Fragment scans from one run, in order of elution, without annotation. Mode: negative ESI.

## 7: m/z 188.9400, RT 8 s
[126.9044, 999]

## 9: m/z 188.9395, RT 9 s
[126.9046, 999]

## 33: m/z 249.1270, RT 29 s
[146.0609, 867]
[188.9379, 999]

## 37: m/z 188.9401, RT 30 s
[126.9051, 999]
[188.9414, 349]

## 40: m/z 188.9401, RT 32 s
[126.9046, 999]

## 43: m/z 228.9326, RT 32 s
[122.9674, 682]
[188.9395, 999]

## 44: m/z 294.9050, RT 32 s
[184.0546, 296]
[188.9401, 999]
[206.9514, 639]

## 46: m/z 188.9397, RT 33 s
[126.9043, 999]

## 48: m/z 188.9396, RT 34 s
[126.9049, 999]
[188.9390, 627]

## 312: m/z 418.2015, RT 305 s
[163.0871, 725]
[294.9041, 854]
[418.1966, 999]

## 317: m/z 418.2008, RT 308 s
[239.0946, 999]
[320.9990, 966]
[385.9453, 633]
[418.2040, 649]

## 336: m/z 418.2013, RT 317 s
[118.0374, 258]
[163.0882, 999]
[190.0987, 413]
[199.0999, 186]
[201.1160, 222]
[310.8829, 253]
[418.1974, 684]

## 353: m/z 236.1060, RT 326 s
[177.0909, 999]

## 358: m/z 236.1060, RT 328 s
[192.1183, 999]

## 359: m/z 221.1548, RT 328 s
[221.1566, 999]

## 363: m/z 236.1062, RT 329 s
[177.0947, 999]
[192.1144, 567]

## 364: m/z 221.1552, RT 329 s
[205.1220, 235]
[221.1565, 999]

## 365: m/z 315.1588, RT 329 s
[220.1489, 999]

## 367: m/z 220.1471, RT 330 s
[136.9174, 920]
[205.1234, 803]
[220.1491, 999]

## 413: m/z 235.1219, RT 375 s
[177.0920, 999]
[178.0958, 500]
[220.0985, 458]
[235.1245, 749]

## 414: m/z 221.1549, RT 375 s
[221.1561, 999]

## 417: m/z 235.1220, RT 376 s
[149.0977, 148]
[177.0925, 562]
[207.1392, 281]
[217.0862, 148]
[235.1221, 999]

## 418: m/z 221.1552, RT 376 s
[220.1512, 234]
[221.1553, 999]

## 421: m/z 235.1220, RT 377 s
[177.0934, 999]
[177.1096, 153]
[203.0713, 223]
[207.1367, 129]
[218.0852, 150]
[218.0968, 170]
[235.1213, 664]

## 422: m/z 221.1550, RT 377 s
[221.1540, 999]

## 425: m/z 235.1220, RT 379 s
[177.0938, 880]
[235.1227, 999]

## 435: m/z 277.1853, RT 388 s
[277.1841, 999]

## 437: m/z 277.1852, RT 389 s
[277.1848, 999]

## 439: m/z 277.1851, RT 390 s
[277.1852, 999]

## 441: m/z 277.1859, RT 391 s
[277.1864, 999]

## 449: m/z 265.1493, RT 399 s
[224.9048, 423]
[265.1479, 999]

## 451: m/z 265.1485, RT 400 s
[265.1508, 999]

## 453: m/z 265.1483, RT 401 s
[156.9433, 261]
[265.1503, 999]

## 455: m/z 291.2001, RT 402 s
[291.2017, 999]

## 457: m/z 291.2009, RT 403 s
[188.9392, 312]
[291.2003, 999]

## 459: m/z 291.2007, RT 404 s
[291.2003, 999]

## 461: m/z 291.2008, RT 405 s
[235.1248, 316]
[291.2010, 999]

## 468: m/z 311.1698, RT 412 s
[183.0150, 100]
[188.9395, 590]
[311.1709, 999]

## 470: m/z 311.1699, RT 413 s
[183.0134, 168]
[188.9412, 257]
[204.9105, 63]
[311.1707, 999]

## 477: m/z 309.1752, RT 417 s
[309.1740, 999]

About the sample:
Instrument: Bruker timsTOF
Study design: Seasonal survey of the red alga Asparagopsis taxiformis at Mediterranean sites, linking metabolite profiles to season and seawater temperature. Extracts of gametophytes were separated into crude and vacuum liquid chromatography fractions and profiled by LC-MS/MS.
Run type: blank
Data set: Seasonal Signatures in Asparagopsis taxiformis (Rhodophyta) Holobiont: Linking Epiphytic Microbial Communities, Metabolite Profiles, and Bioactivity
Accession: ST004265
